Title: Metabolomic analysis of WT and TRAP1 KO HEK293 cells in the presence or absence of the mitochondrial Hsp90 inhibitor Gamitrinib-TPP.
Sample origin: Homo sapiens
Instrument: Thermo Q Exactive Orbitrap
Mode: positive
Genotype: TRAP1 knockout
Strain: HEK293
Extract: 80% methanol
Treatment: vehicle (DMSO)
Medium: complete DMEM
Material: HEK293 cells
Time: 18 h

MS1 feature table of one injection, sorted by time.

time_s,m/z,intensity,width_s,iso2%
335,248.170,2.9e4,155,-
335,123.941,2.6e4,218,-
335,173.081,2.1e4,18,-
336,254.136,1.4e5,16,-
336,268.104,5.0e4,19,-
337,85.028,2.1e4,19,-
340,177.135,1.6e4,79,-
347,137.059,2.3e4,20,-
352,123.092,7.7e4,22,-
355,148.043,1.9e4,13,-
357,205.064,1.9e4,11,-
359,114.062,3.7e4,13,-
359,147.959,2.4e4,67,-
360,173.114,3.5e4,18,-
360,210.134,2.1e4,16,-
362,152.022,7.7e4,18,-
362,115.063,6.5e4,16,-
362,177.075,5.4e4,16,-
362,166.072,4.8e4,22,-
363,152.071,4.3e4,45,-
363,172.119,2.4e4,13,-
363,276.180,1.7e4,16,-
363,158.030,1.6e4,15,-
364,114.070,3.5e4,15,-
364,271.092,1.7e4,18,-
364,114.072,1.7e4,15,-
368,200.997,1.9e4,19,-
368,213.931,1.9e4,91,-
368,190.107,1.5e4,122,-
370,267.109,5.0e4,17,-
370,197.128,2.6e4,19,-
370,162.112,1.5e4,20,-
372,115.087,4.1e4,23,-
372,192.102,2.0e4,29,-
374,144.927,2.0e5,97,-
374,85.028,4.1e4,5,-
375,285.082,1.5e4,10,-
378,242.284,3.7e4,249,-
378,296.918,2.3e4,20,-
378,104.008,1.6e4,17,-
379,380.868,2.5e4,111,-
379,323.909,2.4e4,81,-
379,274.910,1.6e4,33,-
379,376.897,1.6e4,241,-
379,363.936,1.6e4,6,-
380,218.156,6.4e4,18,-
380,199.181,6.3e4,18,-
380,218.162,4.6e4,13,-
380,218.118,4.5e4,19,-
380,444.894,3.0e4,104,-
380,263.031,2.3e4,16,-
380,611.183,1.7e4,9,-
380,348.906,1.7e4,59,-
380,225.029,1.6e4,72,-
380,400.888,1.5e4,65,-
380,204.994,1.5e4,14,-
381,159.065,1.4e5,16,-
381,180.099,3.9e4,16,-
381,189.123,3.2e4,17,-
381,164.071,1.5e4,24,-
381,420.331,1.5e4,9,-
381,202.107,1.5e4,22,-
381,274.936,1.5e4,40,-
383,219.137,2.0e5,17,-
383,181.047,4.1e4,16,-
383,344.892,2.6e4,80,-
383,146.926,2.2e4,97,-
383,184.074,2.0e4,12,-
383,322.124,1.9e4,10,-
383,83.058,1.8e4,22,-
383,232.049,1.8e4,14,-
383,242.113,1.8e4,8,-
383,406.892,1.5e4,61,-
384,85.028,1.1e5,14,-
384,256.095,6.5e4,16,-
384,189.073,5.5e4,16,-
384,407.888,2.0e4,122,-
384,404.913,1.9e4,57,-
384,213.160,1.8e4,33,-
384,182.190,1.7e4,28,-
384,345.926,1.7e4,12,-
384,179.064,1.5e4,9,-
385,233.113,4.9e4,22,-
385,184.920,4.2e4,100,-
385,321.913,3.9e4,81,-
385,304.008,3.7e4,41,-
385,316.080,2.9e4,22,-
385,250.949,1.9e4,36,-
385,211.144,1.7e4,25,-
385,230.231,1.6e4,50,-
387,144.927,2.1e5,13,-
387,218.153,1.5e5,16,-
387,322.910,1.2e5,107,-
387,146.118,4.9e4,22,-
387,226.988,3.0e4,73,-
387,286.942,1.8e4,40,-
387,222.074,1.8e4,14,-
387,208.133,1.7e4,45,-
387,443.898,1.7e4,102,-
387,192.138,1.6e4,197,-
388,278.903,2.6e4,77,-
388,229.962,1.9e4,50,-
388,296.918,1.9e4,33,-
389,241.155,4.5e4,24,-
389,220.971,2.8e4,72,-
389,102.066,2.3e4,16,-
390,304.899,3.1e4,72,-
390,215.139,2.7e4,16,-
392,202.944,2.0e4,38,-
392,162.951,1.5e4,37,-
393,160.901,3.0e4,135,-
393,150.128,1.7e4,58,-
394,144.927,2.2e5,29,-
394,229.154,8.0e4,15,-
394,200.034,4.0e4,19,-
394,217.104,1.6e4,37,-
396,135.101,2.0e4,57,-
397,168.946,1.1e5,89,-
397,338.884,3.5e4,80,-
397,241.060,2.9e4,19,-
397,365.920,2.2e4,277,-
397,159.028,1.9e4,17,-
397,186.912,1.8e4,36,-
397,225.033,1.7e4,15,-
398,184.057,2.2e4,19,-
400,329.006,2.6e4,70,-
403,234.918,4.3e4,77,-
404,152.071,3.9e4,9,-
404,259.994,2.3e4,16,-
404,250.891,2.1e4,41,-
404,470.213,2.0e4,13,-
404,208.002,1.6e4,15,-
405,253.986,2.4e4,12,-
405,344.984,2.2e4,60,-
405,218.034,1.5e4,45,-
405,322.989,1.5e4,15,-
407,238.012,1.1e5,16,-
407,143.107,1.5e4,42,-
408,180.102,1.2e5,15,-
408,286.090,3.8e4,16,-
408,250.080,1.7e4,16,-
409,264.108,3.3e4,16,-
411,262.982,9.3e4,68,-
411,112.051,7.1e4,26,-
411,247.004,5.5e4,66,-
411,228.098,4.1e4,16,-
411,223.008,1.6e4,51,-
412,189.970,3.5e4,115,-
412,210.957,2.8e4,80,-
412,202.969,1.6e4,41,-
413,173.078,2.1e4,51,-
415,302.974,2.0e4,69,-
417,200.128,3.8e4,34,-
420,152.071,5.1e4,12,-
420,368.039,5.0e4,18,-
420,352.061,3.1e4,14,-
420,270.058,2.2e4,14,-
420,256.097,2.0e4,11,-
420,132.987,1.9e4,13,-
420,335.020,1.6e4,13,-
420,308.001,1.6e4,17,-
421,166.080,2.1e5,15,-
421,286.036,7.0e4,17,-
421,258.170,6.7e4,90,-
421,327.063,5.5e4,17,-
421,174.160,4.7e4,19,-
421,103.054,4.3e4,6,-
421,189.123,4.2e4,14,-
421,166.099,3.7e4,9,-
421,77.038,3.4e4,14,-
421,473.097,3.3e4,11,-
421,260.160,3.1e4,18,-
421,531.996,2.6e4,14,-
421,231.084,2.5e4,66,-
421,245.059,1.6e4,10,-
421,186.168,1.5e4,35,-
422,144.081,1.1e5,14,-
422,250.042,1.1e5,18,-
422,268.008,7.7e4,18,-
422,172.116,6.4e4,37,-
422,455.069,3.7e4,14,-
422,305.081,3.5e4,15,-
422,266.016,3.4e4,15,-
422,140.082,2.2e4,54,-
422,509.971,2.1e4,14,-
422,352.986,1.7e4,11,-
424,226.024,2.0e5,16,9
424,295.027,9.0e4,16,-
424,391.094,8.5e4,13,-
424,251.076,7.6e4,15,-
424,369.112,6.1e4,11,-
424,584.172,5.7e4,10,-
424,289.103,5.3e4,15,-
424,413.084,4.9e4,13,-
424,311.085,4.5e4,14,-
424,76.076,4.0e4,18,-
424,487.989,3.7e4,20,-
424,308.027,3.2e4,18,-
424,270.005,2.9e4,14,-
424,172.075,2.6e4,20,-
